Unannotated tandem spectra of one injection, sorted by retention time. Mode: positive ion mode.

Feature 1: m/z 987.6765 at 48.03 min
abundant, >50% at m/z 624.382, 799.456.
less abundant, 10-50% at m/z 783.490, 628.555, 767.562, 787.540, 362.117, 828.726.
low abundance, <10% at m/z 743.514, 564.374, 219.107, 579.360, 627.478, 686.417, 929.573, 524.340, 969.748, 828.010.

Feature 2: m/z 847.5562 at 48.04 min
abundant, >50% at m/z 662.661, 829.655.
less abundant, 10-50% at m/z 802.580, 184.082, 830.727, 787.866, 675.589, 706.614, 788.724, 461.311, 630.499, 661.662, 565.417, 784.647, 564.176, 603.836.
low abundance, <10% at m/z 789.414, 645.671.

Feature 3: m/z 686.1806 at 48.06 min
abundant, >50% at m/z 355.069.
less abundant, 10-50% at m/z 285.009, 299.062, 223.063, 281.051, 429.089.
low abundance, <10% at m/z 359.030, 225.043, 341.011, 343.014, 266.997, 357.066, 297.078, 430.394, 419.327, 604.896, 371.104, 339.061.

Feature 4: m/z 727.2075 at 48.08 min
abundant, >50% at m/z 667.424, 668.454.
less abundant, 10-50% at m/z 682.494, 709.636, 629.598, 543.527, 544.491.
low abundance, <10% at m/z 184.014, 681.509, 628.552, 708.481, 607.707, 663.555, 586.464, 664.468, 669.623, 684.056, 335.252.

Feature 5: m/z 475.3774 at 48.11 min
abundant, >50% at m/z 289.046, 141.042, 303.045, 307.211, 317.258.
less abundant, 10-50% at m/z 155.097, 169.004, 99.094, 321.217, 113.068, 335.186, 85.087, 457.408, 419.300, 83.061, 148.976.
low abundance, <10% at m/z 166.976, 339.325.

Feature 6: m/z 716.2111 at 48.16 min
abundant, >50% at m/z 371.114, 373.154, 372.271, 429.160, 355.064.
less abundant, 10-50% at m/z 357.073, 445.216, 184.125, 681.349, 356.118, 667.144, 656.561, 575.632.
low abundance, <10% at m/z 281.097, 374.115, 297.114, 358.330, 431.219.

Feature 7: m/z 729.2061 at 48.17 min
abundant, >50% at m/z 183.989.
less abundant, 10-50% at m/z 669.473, 711.673, 185.046.
low abundance, <10% at m/z 710.588, 580.283, 630.817, 670.602, 537.360, 456.445, 564.003, 588.597, 524.107, 617.544, 605.754, 572.567, 492.168, 372.057.

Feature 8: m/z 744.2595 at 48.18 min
abundant, >50% at m/z 429.077.
less abundant, 10-50% at m/z 667.100, 445.193, 681.168, 355.006, 371.064, 184.016, 684.509, 603.638, 619.481, 726.599.
low abundance, <10% at m/z 688.406, 281.066, 620.486, 519.156, 526.320, 651.085, 725.933.

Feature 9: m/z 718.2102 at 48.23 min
abundant, >50% at m/z 184.004, 373.136.
less abundant, 10-50% at m/z 669.117, 683.255, 374.078, 431.042, 357.037, 375.065, 371.112, 372.201, 447.194, 430.179, 429.275, 355.979, 355.003, 700.088, 620.539, 446.137.

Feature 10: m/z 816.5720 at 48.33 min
abundant, >50% at m/z 631.588.
less abundant, 10-50% at m/z 183.981, 798.544, 629.615.
low abundance, <10% at m/z 630.674, 757.564, 546.439, 185.021, 599.655, 799.530, 549.106, 758.583, 647.579, 780.793, 456.311, 632.444.

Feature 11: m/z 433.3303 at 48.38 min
abundant, >50% at m/z 98.984.
less abundant, 10-50% at m/z 149.023, 210.950, 208.953.
low abundance, <10% at m/z 363.022, 345.013, 361.025.

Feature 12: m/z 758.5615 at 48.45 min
abundant, >50% at m/z 183.961.
less abundant, 10-50% at m/z 184.963, 503.105.
low abundance, <10% at m/z 280.984, 185.991, 429.062, 699.488, 740.624, 617.650, 653.067.

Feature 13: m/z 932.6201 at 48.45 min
abundant, >50% at m/z 286.990.
less abundant, 10-50% at m/z 287.993.
low abundance, <10% at m/z 305.000, 770.474, 268.981.

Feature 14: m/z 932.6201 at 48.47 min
abundant, >50% at m/z 627.549.
less abundant, 10-50% at m/z 286.992.
low abundance, <10% at m/z 287.968, 914.660, 341.259, 887.543.

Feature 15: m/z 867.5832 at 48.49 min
abundant, >50% at m/z 682.667, 804.353.
less abundant, 10-50% at m/z 849.696, 782.813, 604.679, 808.744, 652.664, 809.580, 623.579, 780.753, 683.445.
low abundance, <10% at m/z 803.680, 850.804, 807.614, 607.719, 628.773, 666.696, 705.210.

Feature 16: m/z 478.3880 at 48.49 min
abundant, >50% at m/z 184.073, 100.112, 149.023.
less abundant, 10-50% at m/z 99.044, 115.075, 419.251, 458.046, 156.175, 446.205, 234.817, 367.039, 322.684, 144.849.

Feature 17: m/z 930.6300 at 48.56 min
abundant, >50% at m/z 287.029, 912.547.
less abundant, 10-50% at m/z 625.622, 845.616, 810.605, 898.693, 647.402, 843.622, 870.026, 542.460, 687.598, 913.679, 871.598, 591.346, 889.968, 672.921, 809.699, 885.376.

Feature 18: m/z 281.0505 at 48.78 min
abundant, >50% at m/z 263.198.
less abundant, 10-50% at m/z 221.122, 245.092.
low abundance, <10% at m/z 264.213, 223.063, 207.219, 165.202, 235.285, 169.114, 183.148, 219.203, 237.250, 197.118, 193.004, 167.103, 253.294, 225.130, 163.180.

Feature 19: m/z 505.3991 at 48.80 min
abundant, >50% at m/z 487.479, 460.355.
less abundant, 10-50% at m/z 489.114, 488.450, 446.965, 431.174, 459.718, 343.032, 445.394, 284.078, 283.002, 373.013, 463.212, 486.533, 417.146, 391.377, 281.147, 420.385.

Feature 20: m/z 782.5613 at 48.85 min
abundant, >50% at m/z 183.935.
less abundant, 10-50% at m/z 184.943, 723.582.
low abundance, <10% at m/z 565.629, 185.939, 764.496, 641.633, 599.566, 722.466.

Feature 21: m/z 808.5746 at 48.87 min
abundant, >50% at m/z 183.967.
less abundant, 10-50% at m/z 184.968, 623.504.
low abundance, <10% at m/z 790.540, 749.512, 185.977, 591.601, 609.640, 667.526.

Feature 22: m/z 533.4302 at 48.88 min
abundant, >50% at m/z 227.199, 100.112, 376.174.
less abundant, 10-50% at m/z 228.207, 308.266, 439.001, 109.102, 342.328, 220.002, 123.118, 434.848, 330.220, 120.968, 250.971.

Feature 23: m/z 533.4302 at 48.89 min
abundant, >50% at m/z 515.470.
less abundant, 10-50% at m/z 516.375, 475.477, 488.366, 473.309, 487.258, 524.965.
low abundance, <10% at m/z 477.270, 445.448, 470.247, 429.205, 123.037, 459.333, 497.476, 327.124, 474.564, 393.308, 449.391.

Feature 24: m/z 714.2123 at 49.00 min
abundant, >50% at m/z 355.080, 573.570, 371.100.
less abundant, 10-50% at m/z 429.153.
low abundance, <10% at m/z 266.986, 373.213, 445.213, 655.553, 281.091, 447.057, 372.299, 297.110, 355.868, 574.528, 696.501, 654.637.

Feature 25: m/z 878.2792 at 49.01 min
abundant, >50% at m/z 355.084, 815.127.
less abundant, 10-50% at m/z 503.121, 429.120, 371.073, 445.114, 281.035, 577.025, 519.194.
low abundance, <10% at m/z 266.967, 340.967, 819.644, 791.548, 297.102, 860.707, 593.125, 223.044, 776.617.

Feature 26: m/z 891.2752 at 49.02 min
abundant, >50% at m/z 873.768, 872.678, 628.682, 831.535, 603.338, 805.698, 606.305, 803.684, 706.533, 809.878, 705.641, 832.779, 830.493.
less abundant, 10-50% at m/z 631.599, 701.711, 745.287, 607.281, 781.727.

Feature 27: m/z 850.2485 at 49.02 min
abundant, >50% at m/z 222.013.
less abundant, 10-50% at m/z 184.073, 120.966, 651.526, 223.017.
low abundance, <10% at m/z 650.517, 738.530, 539.045, 153.990, 334.990, 462.328, 509.180, 162.805.

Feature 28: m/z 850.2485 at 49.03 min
abundant, >50% at m/z 815.096, 355.018.
less abundant, 10-50% at m/z 445.060, 503.093, 429.048, 371.049, 280.963, 577.124, 221.941.
low abundance, <10% at m/z 519.123, 341.085, 650.538, 748.547, 266.912, 223.039, 297.115, 593.226, 576.401.

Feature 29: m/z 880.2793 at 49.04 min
abundant, >50% at m/z 817.125, 355.090, 357.047.
less abundant, 10-50% at m/z 356.100, 793.537, 281.040, 447.190, 431.185, 371.083, 505.164, 429.182, 503.066, 373.098, 445.198, 504.265, 372.212, 579.059, 446.167.

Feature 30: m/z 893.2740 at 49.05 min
abundant, >50% at m/z 875.683, 707.583, 833.672, 747.699, 756.227, 874.692, 609.248, 805.590, 633.545, 860.704.
less abundant, 10-50% at m/z 564.099, 679.515, 605.619, 752.563, 591.350, 857.875, 712.809, 829.686.

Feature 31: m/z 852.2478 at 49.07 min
abundant, >50% at m/z 817.233.
less abundant, 10-50% at m/z 355.039, 357.104, 816.590, 356.074, 371.142, 447.249, 445.112.
low abundance, <10% at m/z 505.199, 430.228, 579.171, 429.098, 280.979, 373.118, 503.152, 446.167, 431.175, 815.215.

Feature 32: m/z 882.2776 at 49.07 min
abundant, >50% at m/z 819.240, 357.122.
less abundant, 10-50% at m/z 795.628, 358.102, 355.063, 373.107, 356.042, 505.113, 359.070, 794.503, 281.096, 431.164, 447.128, 342.918, 283.005, 372.141, 430.087, 449.130.

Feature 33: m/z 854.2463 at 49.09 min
abundant, >50% at m/z 819.098.
less abundant, 10-50% at m/z 357.055, 355.028, 356.121.
low abundance, <10% at m/z 358.097, 431.062, 505.166, 373.062, 359.055, 581.150, 447.199, 371.074, 283.091, 430.147, 836.649, 448.123, 819.971, 794.616.

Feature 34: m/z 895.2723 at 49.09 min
abundant, >50% at m/z 597.515, 606.578, 651.550, 710.547, 835.820, 765.536, 850.684, 355.094.
less abundant, 10-50% at m/z 613.724, 605.714, 609.452, 877.767, 534.473, 283.260, 755.507, 798.779, 772.793, 685.211.

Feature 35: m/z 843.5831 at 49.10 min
abundant, >50% at m/z 184.073.
less abundant, 10-50% at m/z 198.974, 305.980, 185.077.
low abundance, <10% at m/z 374.721, 186.078, 346.961, 140.173, 194.159, 473.756, 179.932, 579.449.

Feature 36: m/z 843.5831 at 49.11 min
abundant, >50% at m/z 658.654, 825.662, 583.570.
less abundant, 10-50% at m/z 184.050, 807.685, 784.639, 826.606, 657.861, 783.644, 824.892, 603.354, 656.660, 306.021, 757.198, 758.605, 455.428, 518.401, 599.691.

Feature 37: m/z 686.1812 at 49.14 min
abundant, >50% at m/z 355.070, 223.063, 299.062.
less abundant, 10-50% at m/z 281.051, 285.010, 225.043, 429.088, 184.073, 359.029.
low abundance, <10% at m/z 341.017, 297.083, 371.101, 267.000, 149.045, 207.032.

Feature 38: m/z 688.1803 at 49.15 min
abundant, >50% at m/z 357.067, 355.069, 223.063, 299.061.
less abundant, 10-50% at m/z 356.071, 281.051, 225.046, 301.059, 283.048, 285.009, 300.062, 431.086, 184.073, 224.063, 282.051, 361.025, 359.027, 287.006.

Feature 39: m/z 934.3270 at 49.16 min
abundant, >50% at m/z 629.584.
less abundant, 10-50% at m/z 286.982, 916.608, 674.550, 288.046, 876.555, 341.352, 852.674, 878.382.
low abundance, <10% at m/z 847.945, 772.501, 673.600, 754.571, 752.707, 773.399, 407.174, 569.407, 780.633.

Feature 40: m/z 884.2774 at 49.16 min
abundant, >50% at m/z 821.249, 359.072, 357.151, 627.590.
less abundant, 10-50% at m/z 358.068, 783.607, 373.094, 820.349, 449.060, 448.200, 258.033, 797.635, 356.099, 283.048, 796.707, 374.075, 355.159, 447.057.

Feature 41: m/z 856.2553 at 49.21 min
abundant, >50% at m/z 184.073.
less abundant, 10-50% at m/z 95.134, 769.475.
low abundance, <10% at m/z 95.023, 125.000.

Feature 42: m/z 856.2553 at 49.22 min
abundant, >50% at m/z 821.110, 184.007, 769.588.
less abundant, 10-50% at m/z 357.106, 358.115, 359.092.

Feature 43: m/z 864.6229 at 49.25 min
abundant, >50% at m/z 679.543, 846.575, 665.491, 806.607, 763.495.
less abundant, 10-50% at m/z 184.035, 779.570, 238.016, 355.045, 832.542, 657.696, 804.467, 371.052, 805.434, 429.142, 726.757, 818.539, 445.075.

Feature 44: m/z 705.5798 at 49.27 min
abundant, >50% at m/z 184.073.
less abundant, 10-50% at m/z 185.077, 186.077.
low abundance, <10% at m/z 125.000.

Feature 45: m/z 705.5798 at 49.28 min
abundant, >50% at m/z 184.042.
less abundant, 10-50% at m/z 185.004, 687.656, 186.032.

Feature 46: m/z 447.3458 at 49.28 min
abundant, >50% at m/z 289.106, 141.099.
less abundant, 10-50% at m/z 307.186, 431.131, 85.119, 99.070.
low abundance, <10% at m/z 148.979, 429.433.

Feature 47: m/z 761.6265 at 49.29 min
abundant, >50% at m/z 184.008.
less abundant, 10-50% at m/z 620.524, 718.502, 185.024.
low abundance, <10% at m/z 743.582, 576.649, 702.602, 719.368, 725.651, 523.287, 744.382, 590.563, 505.394, 716.349, 578.591, 701.676, 703.613.

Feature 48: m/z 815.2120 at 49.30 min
abundant, >50% at m/z 630.597, 184.018, 629.601, 674.610.
less abundant, 10-50% at m/z 673.645, 544.326, 797.785, 796.676, 355.093, 545.424, 757.697, 783.668, 782.644, 628.608, 755.615, 184.975.
low abundance, <10% at m/z 754.689, 627.555.

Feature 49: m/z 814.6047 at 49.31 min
abundant, >50% at m/z 629.600.
less abundant, 10-50% at m/z 756.572, 673.589, 544.348, 184.037, 628.614.
low abundance, <10% at m/z 782.708, 627.597, 796.727, 755.557, 674.633.

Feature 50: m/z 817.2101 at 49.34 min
abundant, >50% at m/z 183.973, 798.669, 799.686.
less abundant, 10-50% at m/z 632.638, 757.627, 631.651, 756.869, 758.601, 357.167, 781.735, 401.416, 800.415, 355.092, 732.583.
low abundance, <10% at m/z 399.289, 414.465, 676.662, 398.378.

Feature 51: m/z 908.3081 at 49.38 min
abundant, >50% at m/z 890.743, 603.657, 850.592.
less abundant, 10-50% at m/z 725.717, 726.655, 593.552, 889.637, 354.970, 832.686, 862.077, 635.670, 723.728, 690.302, 848.801, 845.575, 617.558, 647.688, 431.172.

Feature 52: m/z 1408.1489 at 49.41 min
abundant, >50% at m/z 704.598, 887.677, 705.577, 703.594, 888.646.
less abundant, 10-50% at m/z 886.679.
low abundance, <10% at m/z 718.605, 717.619, 719.705, 686.627, 685.683.

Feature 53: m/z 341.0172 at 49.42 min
abundant, >50% at m/z 324.927.
low abundance, <10% at m/z 323.259, 285.193, 322.321, 267.215, 281.254, 325.875, 111.087.

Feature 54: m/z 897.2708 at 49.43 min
abundant, >50% at m/z 653.546.
less abundant, 10-50% at m/z 879.807, 865.519.
low abundance, <10% at m/z 878.818, 837.775, 286.064, 861.760, 654.313, 637.619, 713.741, 838.725, 712.757, 809.443, 837.138, 815.586, 525.459, 268.064, 798.716.

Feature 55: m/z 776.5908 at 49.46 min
abundant, >50% at m/z 635.529, 184.006, 758.663.
less abundant, 10-50% at m/z 718.570, 591.575, 741.097, 717.520, 392.437, 757.861, 759.673.
low abundance, <10% at m/z 385.329, 503.145, 593.529, 727.240, 733.572, 650.631, 652.682, 636.415.

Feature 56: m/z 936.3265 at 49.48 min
abundant, >50% at m/z 676.577.
less abundant, 10-50% at m/z 918.732, 675.675, 282.966, 917.972, 694.554, 908.658, 877.521.
low abundance, <10% at m/z 876.582, 900.768, 879.032, 283.942, 840.982, 670.488, 892.689, 654.740, 820.680, 873.796.

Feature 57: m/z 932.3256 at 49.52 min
abundant, >50% at m/z 287.030, 627.669, 913.897.
less abundant, 10-50% at m/z 914.840, 872.693, 348.233, 895.753, 349.169, 888.890, 287.961, 915.619, 923.655, 671.697.
low abundance, <10% at m/z 672.779, 772.634, 587.069, 703.729, 690.495.

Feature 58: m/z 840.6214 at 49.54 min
abundant, >50% at m/z 655.615.
less abundant, 10-50% at m/z 782.640, 184.009.
low abundance, <10% at m/z 822.667, 781.603, 570.400, 653.619, 654.669, 656.504.

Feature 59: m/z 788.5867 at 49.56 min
abundant, >50% at m/z 603.555, 647.531.
less abundant, 10-50% at m/z 183.977, 729.502.
low abundance, <10% at m/z 770.662, 730.540, 769.925, 604.523, 745.475, 581.169.

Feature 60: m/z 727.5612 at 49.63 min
abundant, >50% at m/z 544.496.
less abundant, 10-50% at m/z 543.493, 668.488, 146.982, 542.489.
low abundance, <10% at m/z 667.484, 504.504, 727.554, 522.512.

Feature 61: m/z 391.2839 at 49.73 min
abundant, >50% at m/z 279.103, 148.955.
less abundant, 10-50% at m/z 113.063, 260.958, 166.962, 71.099.
low abundance, <10% at m/z 373.242.

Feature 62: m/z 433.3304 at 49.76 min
abundant, >50% at m/z 98.984.
less abundant, 10-50% at m/z 149.023, 210.950.
low abundance, <10% at m/z 208.953, 109.101, 363.025, 415.340.

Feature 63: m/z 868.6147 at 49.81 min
abundant, >50% at m/z 683.626, 850.591.
less abundant, 10-50% at m/z 611.676, 258.030, 767.711, 653.704, 627.570, 810.617, 805.630, 770.646, 564.387, 584.347.
low abundance, <10% at m/z 809.681, 725.789, 823.541, 808.635, 324.220, 781.471.

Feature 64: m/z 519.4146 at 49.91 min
abundant, >50% at m/z 502.455.
less abundant, 10-50% at m/z 501.445, 474.396, 500.591, 503.149, 461.339.
low abundance, <10% at m/z 280.288, 281.159, 415.150, 460.376, 459.397, 445.352, 483.573, 475.359, 511.429, 184.009, 456.366, 443.254.

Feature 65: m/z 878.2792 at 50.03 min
abundant, >50% at m/z 355.040, 815.114.
less abundant, 10-50% at m/z 429.106, 371.083, 281.064, 445.138, 503.143, 577.271, 519.181, 341.050.
low abundance, <10% at m/z 818.883, 267.033, 860.523, 819.656, 791.531, 297.168, 814.023, 206.973.

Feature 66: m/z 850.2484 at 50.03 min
abundant, >50% at m/z 815.155, 355.051.
less abundant, 10-50% at m/z 445.128, 371.118, 503.113, 429.126, 281.047, 577.005.
low abundance, <10% at m/z 519.162, 832.714, 341.100, 665.648, 512.351, 297.119, 389.067, 813.798, 815.962, 184.045.

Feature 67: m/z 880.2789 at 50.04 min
abundant, >50% at m/z 817.274, 355.095, 793.498, 357.084, 356.134.
less abundant, 10-50% at m/z 280.996, 445.140, 862.515, 429.193, 371.135, 447.117, 505.196, 820.692, 816.328, 835.657, 341.094, 372.129, 636.683.

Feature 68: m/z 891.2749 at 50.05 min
abundant, >50% at m/z 872.784, 873.646.
less abundant, 10-50% at m/z 705.612, 805.563, 833.812, 806.724, 802.448, 831.698, 832.678, 814.674, 706.661, 728.709, 809.739, 592.354, 611.553, 827.885, 828.783, 807.633.

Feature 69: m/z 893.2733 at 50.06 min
abundant, >50% at m/z 875.752, 874.901, 605.763, 708.631.
less abundant, 10-50% at m/z 833.619, 633.601, 630.700, 847.574, 682.933, 707.650, 184.017, 806.601, 876.596, 726.974, 712.231, 850.542, 638.388, 609.385.

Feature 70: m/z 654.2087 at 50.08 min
abundant, >50% at m/z 591.674.
less abundant, 10-50% at m/z 609.677, 636.651, 549.188, 635.537, 608.698, 341.313, 573.373, 577.105, 594.497, 547.287, 637.493, 342.332, 351.259, 590.893, 249.312, 369.353, 367.345.

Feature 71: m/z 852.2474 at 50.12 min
abundant, >50% at m/z 817.148.
less abundant, 10-50% at m/z 355.018, 357.165, 793.678, 356.065.
low abundance, <10% at m/z 431.140, 505.155, 667.700, 445.175, 281.096, 815.909, 371.105, 429.299, 372.114, 834.680, 504.302, 579.242, 283.117.

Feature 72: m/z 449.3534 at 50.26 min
abundant, >50% at m/z 290.127, 291.083, 141.033.
less abundant, 10-50% at m/z 142.057, 431.445, 309.168, 289.135, 85.078, 308.138, 99.071, 433.146, 143.081, 404.316, 307.202.
low abundance, <10% at m/z 430.115, 100.089, 389.351, 432.185.

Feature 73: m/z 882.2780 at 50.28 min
abundant, >50% at m/z 795.583, 864.683, 357.107, 819.234, 794.531, 638.566.
less abundant, 10-50% at m/z 355.094, 356.071, 431.128, 697.665, 837.585, 577.653, 824.539, 358.113, 505.179, 637.593, 822.634, 373.084.

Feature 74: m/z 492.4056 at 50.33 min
abundant, >50% at m/z 149.023, 264.269.
less abundant, 10-50% at m/z 236.237.
low abundance, <10% at m/z 282.280, 336.406, 435.362, 100.901.

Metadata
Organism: Mus musculus
Instrument: LTQ Orbitrap Velos Pro
Sample: material: lung; treatment: mock inoculation (PBS); method: lipidomics LC-MS/MS positive mode, LTQ Orbitrap Velos Pro; time: 7 days
Title: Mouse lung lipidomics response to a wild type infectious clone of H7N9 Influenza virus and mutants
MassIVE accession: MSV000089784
